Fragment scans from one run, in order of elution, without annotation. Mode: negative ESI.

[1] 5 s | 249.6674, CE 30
**VERY STRONG** 249.9774
**WEAK** 249.9455

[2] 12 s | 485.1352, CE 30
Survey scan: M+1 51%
**VERY STRONG** 485.1379
**WEAK** 146.9612 147.1019 149.1222 289.0753 393.7627 394.8201 395.8903 396.2435 400.8621 400.8827 423.1997 440.8600 466.8558 466.8704

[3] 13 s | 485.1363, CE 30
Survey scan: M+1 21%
**VERY STRONG** 485.1364
**WEAK** 360.8499 400.8715 466.8709

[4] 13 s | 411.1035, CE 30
**VERY STRONG** 411.1045
**MEDIUM** 310.8890
**WEAK** 59.0135 60.9923 61.9874 96.9617 141.0118 146.9642 146.9759 211.0405 222.9094 248.9769 283.0221 319.0852 326.8449 374.8525

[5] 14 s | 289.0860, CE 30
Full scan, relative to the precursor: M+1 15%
**VERY STRONG** 289.0864
**MEDIUM** 212.0443
**WEAK** 61.9896 92.0294 123.0494 158.0353 183.0444 184.0530 188.9442 196.0499 211.0391 234.8697 256.2387 271.0096

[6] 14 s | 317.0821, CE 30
**VERY STRONG** 61.9890 146.9659
**STRONG** 317.0783
**MEDIUM** 116.9269 194.9011 212.0476 255.2347
**WEAK** 159.8978 176.8947 211.0354 225.0221 254.8748 272.8794 299.0276

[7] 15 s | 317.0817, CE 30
**VERY STRONG** 61.9889 146.9655
**STRONG** 317.0797
**MEDIUM** 116.9289 194.9066
**WEAK** 142.9275 176.8947 195.9091 212.0484 236.8632 238.8923 255.2332 280.8661 298.8698 298.9401

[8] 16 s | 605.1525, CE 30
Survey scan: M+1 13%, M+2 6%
**VERY STRONG** 605.1600
**WEAK** 146.9654 350.1120 440.7809

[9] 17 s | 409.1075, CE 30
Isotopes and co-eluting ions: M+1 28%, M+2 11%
**VERY STRONG** 409.1061
**WEAK** 265.1438 288.0765

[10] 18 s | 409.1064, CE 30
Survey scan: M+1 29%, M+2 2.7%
**VERY STRONG** 409.1056
**WEAK** 212.0467 265.1457 288.0775

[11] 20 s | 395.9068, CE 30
**VERY STRONG** 96.9636 114.9259
**STRONG** 59.0153 61.9911 80.9685 98.9540
**MEDIUM** 79.9575 114.9373 116.9208 146.9640 225.9134 225.9290 311.1464

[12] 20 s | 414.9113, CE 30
**VERY STRONG** 96.9595
**MEDIUM** 79.9576 80.9651 98.9532 114.9244 116.9228
**WEAK** 59.0157 98.9617 146.9642 153.0107 155.0002 159.9351 219.0264 221.0393 248.0986 295.0190 326.9768 341.0846 372.1581 379.0674 396.8236 410.9249

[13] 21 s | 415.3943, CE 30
**VERY STRONG** 96.9606
**MEDIUM** 79.9575 98.9544 114.9276 116.9234
**WEAK** 80.9648 97.9626 118.9196 160.9362 221.0320 257.0075 338.9589 343.1481 377.0837

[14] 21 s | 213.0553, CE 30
**VERY STRONG** 213.0588
**STRONG** 93.0353
**MEDIUM** 92.0294 169.0663
**WEAK** 79.9594 92.9999 120.0263 167.0527 211.0523

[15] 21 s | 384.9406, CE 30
**VERY STRONG** 114.9285 116.9225
**STRONG** 355.1530
**MEDIUM** 59.0133 61.9920 79.9546 278.8753

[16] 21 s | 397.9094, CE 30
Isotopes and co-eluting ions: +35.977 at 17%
**VERY STRONG** 96.9582
**STRONG** 79.9600 114.9207
**MEDIUM** 114.9275 116.9295

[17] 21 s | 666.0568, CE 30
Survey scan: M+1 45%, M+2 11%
**VERY STRONG** 666.0591

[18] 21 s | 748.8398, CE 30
**VERY STRONG** 748.8462
**MEDIUM** 666.0658 712.8433 712.8772
**WEAK** 96.9589 674.8967 676.9141 710.8792 712.8641

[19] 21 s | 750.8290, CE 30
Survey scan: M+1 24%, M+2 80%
**VERY STRONG** 750.8257
**STRONG** 714.8655
**MEDIUM** 670.8744 678.8714 712.8479 714.9050 714.9172
**WEAK** 550.7804 712.8804

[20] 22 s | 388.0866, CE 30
**VERY STRONG** 308.1388
**STRONG** 116.9264 264.1292 264.1371
**MEDIUM** 96.9589 146.9649 159.0808

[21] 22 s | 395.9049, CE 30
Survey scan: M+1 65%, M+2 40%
**VERY STRONG** 96.9596
**MEDIUM** 114.9260 116.9264 225.9229

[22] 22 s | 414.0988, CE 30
**VERY STRONG** 96.9598 334.1396
**MEDIUM** 114.9265 134.0723 135.0816 185.1000 220.1074 220.1202 290.1476
**WEAK** 66.0350 79.9607 80.9629 116.9238 118.0669 142.0653 166.0693 175.0737 182.0935 194.0984 211.1138 222.1015 377.0810

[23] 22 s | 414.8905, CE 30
**VERY STRONG** 96.9596
**STRONG** 114.9250 335.1499
**MEDIUM** 79.9578 80.9647 98.9588 116.9227 185.0614 291.1483 334.1499 341.0911 360.9336 362.0609
**WEAK** 59.0150 115.9278 134.0698 256.1028 377.0605

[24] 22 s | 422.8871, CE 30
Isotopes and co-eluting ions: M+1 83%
**VERY STRONG** 96.9596
**STRONG** 114.9328 194.8999
**MEDIUM** 79.9575 80.9632 343.1507

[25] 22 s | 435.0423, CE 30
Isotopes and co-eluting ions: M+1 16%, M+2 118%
**VERY STRONG** 435.0417
**STRONG** 365.0017
**MEDIUM** 322.9896 355.1250
**WEAK** 78.9195 96.9589 96.9656 114.9258 146.9676 179.0364 265.1479 278.9988 284.0743 285.0785 327.1202 346.9930 364.0008 364.9702 391.0551 417.0378

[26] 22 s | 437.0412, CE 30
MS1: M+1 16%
**VERY STRONG** 437.0406
**STRONG** 367.0039
**MEDIUM** 80.9158 324.9909 327.1197 365.9966
**WEAK** 79.9613 96.9586 215.0622 284.0717 294.9443 311.1390 348.9807 349.0035 355.1108 355.1306

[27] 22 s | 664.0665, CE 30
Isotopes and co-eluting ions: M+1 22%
**VERY STRONG** 664.0659
**WEAK** 664.1246 664.4600

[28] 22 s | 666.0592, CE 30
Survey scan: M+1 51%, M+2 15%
**VERY STRONG** 666.0590

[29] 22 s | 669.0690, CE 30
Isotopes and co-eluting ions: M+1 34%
**VERY STRONG** 669.0633
**MEDIUM** 666.0671
**WEAK** 632.9704 666.1069 666.9456

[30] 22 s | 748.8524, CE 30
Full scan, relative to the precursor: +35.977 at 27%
**VERY STRONG** 748.8474
**MEDIUM** 710.8586 712.8483 712.8836
**WEAK** 96.9610 623.8751 632.9146 640.9141 676.9051 710.9091

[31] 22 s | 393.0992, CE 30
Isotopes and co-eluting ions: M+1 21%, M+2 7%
**VERY STRONG** 269.1541 313.1407
**MEDIUM** 212.0839
**WEAK** 124.0419 130.0423 137.0951 145.0647 146.9691 211.0680 241.1315 248.9780 267.1315 269.1968 393.1016

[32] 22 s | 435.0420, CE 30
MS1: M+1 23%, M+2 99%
**VERY STRONG** 435.0406
**STRONG** 364.9982
**MEDIUM** 327.1205 355.1126
**WEAK** 78.9182 96.9562 146.9654 179.0340 179.0481 243.0649 252.9517 265.1512 284.0606 285.0690 294.9657 319.9983 322.9865 323.0038 346.9994 363.9931 365.0237 391.0509

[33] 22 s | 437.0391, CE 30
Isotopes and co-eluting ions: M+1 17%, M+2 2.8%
**VERY STRONG** 437.0406
**MEDIUM** 324.9923 367.0002
**WEAK** 78.9188 80.9177 210.9508 243.0704 280.9872 284.0665 285.0844 311.1277 327.1254 348.9854 355.0999 355.1179 355.1345 365.9859 366.0114 419.0268

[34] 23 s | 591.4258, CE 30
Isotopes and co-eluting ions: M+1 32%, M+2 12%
**VERY STRONG** 591.4262
**WEAK** 307.1566 335.1891 575.4338

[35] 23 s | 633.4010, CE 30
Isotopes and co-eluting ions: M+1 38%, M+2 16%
**VERY STRONG** 633.4031
**MEDIUM** 243.1956 285.2050 591.4290
**WEAK** 225.1852 347.1891 548.3869 548.4162

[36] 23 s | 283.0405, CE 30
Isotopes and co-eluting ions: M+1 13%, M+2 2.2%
**VERY STRONG** 163.0205 283.0388
**MEDIUM** 79.9570
**WEAK** 43.0001 66.0000 80.9626 81.9518 157.9763 162.0235

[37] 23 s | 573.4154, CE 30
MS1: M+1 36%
**VERY STRONG** 573.4180
**WEAK** 291.1636 563.3972

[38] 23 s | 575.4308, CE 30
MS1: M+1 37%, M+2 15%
**VERY STRONG** 575.4333
**WEAK** 291.1615

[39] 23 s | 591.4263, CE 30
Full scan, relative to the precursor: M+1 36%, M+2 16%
**VERY STRONG** 591.4252
**WEAK** 307.1567 335.1875

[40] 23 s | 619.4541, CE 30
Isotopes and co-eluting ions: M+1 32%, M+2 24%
**VERY STRONG** 619.4546
**WEAK** 335.1875 591.4271

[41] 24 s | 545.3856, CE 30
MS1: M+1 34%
**VERY STRONG** 545.3865
**MEDIUM** 263.1286

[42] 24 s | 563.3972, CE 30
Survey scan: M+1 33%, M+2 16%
**VERY STRONG** 563.3972
**MEDIUM** 307.1571

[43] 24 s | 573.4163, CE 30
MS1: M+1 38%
**VERY STRONG** 573.4177
**MEDIUM** 563.3973
**WEAK** 263.1336 281.2438 291.1605

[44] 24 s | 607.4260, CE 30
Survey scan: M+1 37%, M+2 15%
**VERY STRONG** 607.4291
**WEAK** 323.1649 351.1837 605.4954

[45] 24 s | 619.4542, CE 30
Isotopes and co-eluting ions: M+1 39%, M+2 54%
**VERY STRONG** 619.4515
**WEAK** 335.1873 607.4319

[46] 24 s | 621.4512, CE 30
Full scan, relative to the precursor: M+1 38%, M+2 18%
**VERY STRONG** 621.4531
**WEAK** 337.1799 619.4568

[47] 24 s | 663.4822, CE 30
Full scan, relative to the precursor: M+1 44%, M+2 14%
**VERY STRONG** 663.4856
**WEAK** 635.4504

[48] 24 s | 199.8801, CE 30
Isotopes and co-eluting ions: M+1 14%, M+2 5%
**VERY STRONG** 141.9070
**STRONG** 97.9165
**MEDIUM** 57.9776

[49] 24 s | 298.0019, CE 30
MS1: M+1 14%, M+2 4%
**VERY STRONG** 218.0449
**MEDIUM** 159.0317
**WEAK** 131.0353 293.1747

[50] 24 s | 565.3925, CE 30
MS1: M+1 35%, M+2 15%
**VERY STRONG** 565.3928
**WEAK** 309.1521

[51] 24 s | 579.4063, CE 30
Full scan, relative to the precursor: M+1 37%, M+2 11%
**VERY STRONG** 579.4083
**WEAK** 323.1680 565.3945

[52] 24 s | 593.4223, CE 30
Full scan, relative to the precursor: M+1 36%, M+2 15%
**VERY STRONG** 593.4228
**WEAK** 309.1520 337.1811 579.4080

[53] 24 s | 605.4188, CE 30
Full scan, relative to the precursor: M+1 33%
**VERY STRONG** 605.4246
**MEDIUM** 593.4280
**WEAK** 323.1668

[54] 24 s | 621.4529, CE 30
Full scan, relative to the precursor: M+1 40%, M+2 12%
**VERY STRONG** 621.4547
**WEAK** 337.1840

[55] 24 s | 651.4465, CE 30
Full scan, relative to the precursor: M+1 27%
**VERY STRONG** 651.4487
**WEAK** 395.2095 621.4570

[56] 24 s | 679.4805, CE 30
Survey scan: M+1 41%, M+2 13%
**VERY STRONG** 679.4822
**WEAK** 651.4431 677.3338

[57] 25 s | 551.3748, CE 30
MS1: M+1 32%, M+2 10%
**VERY STRONG** 551.3754
**WEAK** 295.1341

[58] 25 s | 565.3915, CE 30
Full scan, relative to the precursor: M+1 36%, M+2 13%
**VERY STRONG** 565.3920
**WEAK** 309.1496

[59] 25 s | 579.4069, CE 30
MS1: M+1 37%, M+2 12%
**VERY STRONG** 579.4067
**WEAK** 323.1665 565.3929

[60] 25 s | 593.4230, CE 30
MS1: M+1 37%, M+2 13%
**VERY STRONG** 593.4223
**WEAK** 309.1513 337.1829 579.4107

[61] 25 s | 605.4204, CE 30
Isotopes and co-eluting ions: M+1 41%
**VERY STRONG** 605.4219
**MEDIUM** 593.4283
**WEAK** 323.1670

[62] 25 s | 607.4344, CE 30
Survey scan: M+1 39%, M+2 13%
**VERY STRONG** 607.4371
**WEAK** 323.1655

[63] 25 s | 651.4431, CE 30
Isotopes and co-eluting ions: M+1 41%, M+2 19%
**VERY STRONG** 651.4390
**WEAK** 395.2035 607.4341

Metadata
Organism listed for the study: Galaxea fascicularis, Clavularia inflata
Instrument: ABI Sciex 6600 TripleTOF
Study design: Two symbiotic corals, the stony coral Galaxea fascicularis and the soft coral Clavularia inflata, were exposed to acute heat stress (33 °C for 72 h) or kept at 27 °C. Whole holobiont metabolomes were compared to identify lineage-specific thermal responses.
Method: HILIC, negative mode
Treatment: control (27 °C)
Time: 72 h
Material: whole coral holobiont
This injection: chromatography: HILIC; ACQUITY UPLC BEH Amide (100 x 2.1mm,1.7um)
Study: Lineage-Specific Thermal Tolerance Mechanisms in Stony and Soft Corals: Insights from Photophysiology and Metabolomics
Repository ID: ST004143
